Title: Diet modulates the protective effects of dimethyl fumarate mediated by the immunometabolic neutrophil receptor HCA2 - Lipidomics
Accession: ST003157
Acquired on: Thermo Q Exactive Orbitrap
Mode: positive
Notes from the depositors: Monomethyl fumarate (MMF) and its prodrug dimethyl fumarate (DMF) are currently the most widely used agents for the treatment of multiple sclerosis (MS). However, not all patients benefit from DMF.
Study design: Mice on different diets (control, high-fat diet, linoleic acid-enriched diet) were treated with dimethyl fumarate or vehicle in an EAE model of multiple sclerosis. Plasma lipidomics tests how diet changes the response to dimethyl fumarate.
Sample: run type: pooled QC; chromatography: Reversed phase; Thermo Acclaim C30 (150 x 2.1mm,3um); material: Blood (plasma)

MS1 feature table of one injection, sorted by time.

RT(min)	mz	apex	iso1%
20.05	1906.5006	4.1e5	136
20.09	863.7089	4.3e6	64
20.09	1003.7698	4.3e6	74
20.09	889.7245	2.8e6	66
20.09	561.4860	6.8e5	-
20.09	1742.4384	4.2e5	-
20.09	866.8689	2.4e5	-
20.13	939.7389	7.9e5	88
20.13	1075.9136	7.1e5	-
20.13	1768.4536	5.3e5	119
20.13	587.5020	3.7e5	-
20.17	1833.4914	5.0e6	-
20.17	943.7118	4.5e6	73
20.17	926.7977	4.2e6	-
20.17	1647.4440	3.2e6	122
20.17	908.7673	3.0e6	70
20.17	934.7828	2.8e6	71
20.17	922.6882	2.6e6	-
20.17	1801.5177	2.4e6	147
20.17	964.8046	2.4e6	58
20.17	1775.5043	1.9e6	85
20.17	1646.4458	1.8e6	-
20.17	995.7289	1.7e6	55
20.17	1827.5344	1.6e6	130
20.17	1859.5031	1.0e6	-
20.17	1131.7003	9.8e5	-
20.17	993.7302	9.7e5	54
20.17	1884.5106	9.5e5	55
20.17	1515.4568	6.5e5	-
20.17	1878.5478	3.7e5	-
20.21	905.7589	5.1e6	61
20.21	1699.4721	4.8e6	106
20.21	1597.4253	4.2e6	120
20.21	1652.3894	3.7e6	140
20.21	1673.4567	3.6e6	119
20.21	625.5174	3.5e6	-
20.21	1725.4808	2.7e6	143
20.21	815.6522	2.5e6	46
20.21	841.6679	1.5e6	59
20.21	897.6803	1.3e6	-
20.21	960.7977	1.3e6	-
20.21	862.7612	1.0e6	-
20.21	836.7459	9.8e5	-
20.21	803.7111	9.4e5	-
20.21	1049.8961	5.5e5	-
20.25	1623.4410	4.8e6	119
20.25	1751.5009	3.1e6	86
20.25	467.4082	2.1e6	-
20.25	890.7773	6.3e5	-
20.30	1024.8295	3.7e6	76
20.30	829.7272	2.7e6	67
20.34	664.4557	4.4e5	-
20.39	893.6988	4.6e6	67
20.39	945.7118	4.6e6	61
20.39	1803.5364	4.5e6	141
20.39	940.8049	4.2e6	50
20.39	914.7896	3.9e6	46
20.39	1777.5195	3.8e6	127
20.39	971.7277	3.8e6	70
20.39	1834.4987	3.6e6	123
20.39	939.8100	3.3e6	-
20.39	1829.5487	3.2e6	116
20.39	649.5172	2.6e6	49
20.39	1107.7008	2.1e6	48
20.39	1081.6848	1.8e6	65
20.39	1149.6751	1.4e6	-
20.39	935.6824	6.4e5	-
20.39	1409.0895	5.6e5	-
20.39	1021.7465	4.9e5	-
20.39	838.7402	4.6e5	-
20.43	969.7286	1.0e6	68
20.43	1802.4702	7.9e5	-
20.48	782.7221	4.9e6	57
20.48	936.7984	3.1e6	75
20.48	787.6767	1.5e6	-
20.48	1860.5121	1.4e6	-
20.48	915.7406	1.0e6	67
20.48	1669.4300	7.8e5	-
20.48	538.4899	5.2e5	-
20.53	1005.7861	2.9e6	81
20.53	813.6927	2.4e6	50
20.53	1747.4760	1.9e6	-
20.53	1720.4612	1.8e6	-
20.53	563.5022	1.7e6	48
20.53	561.4866	1.5e6	-
20.53	1772.4855	1.5e6	-
20.53	587.5028	1.1e6	-
20.53	535.4711	6.0e5	-
20.57	945.7284	3.9e6	-
20.57	966.8187	2.0e6	-
20.57	1862.5314	1.8e6	-
20.57	997.7418	1.5e6	-
20.57	941.7558	7.7e5	-
20.62	907.7750	4.3e6	-
20.62	981.7858	3.8e6	53
20.62	1690.4819	2.8e6	-
20.62	1026.8464	2.6e6	-
20.62	1833.5785	1.3e6	-
20.62	962.8154	1.1e6	-
20.66	902.7377	5.0e6	-
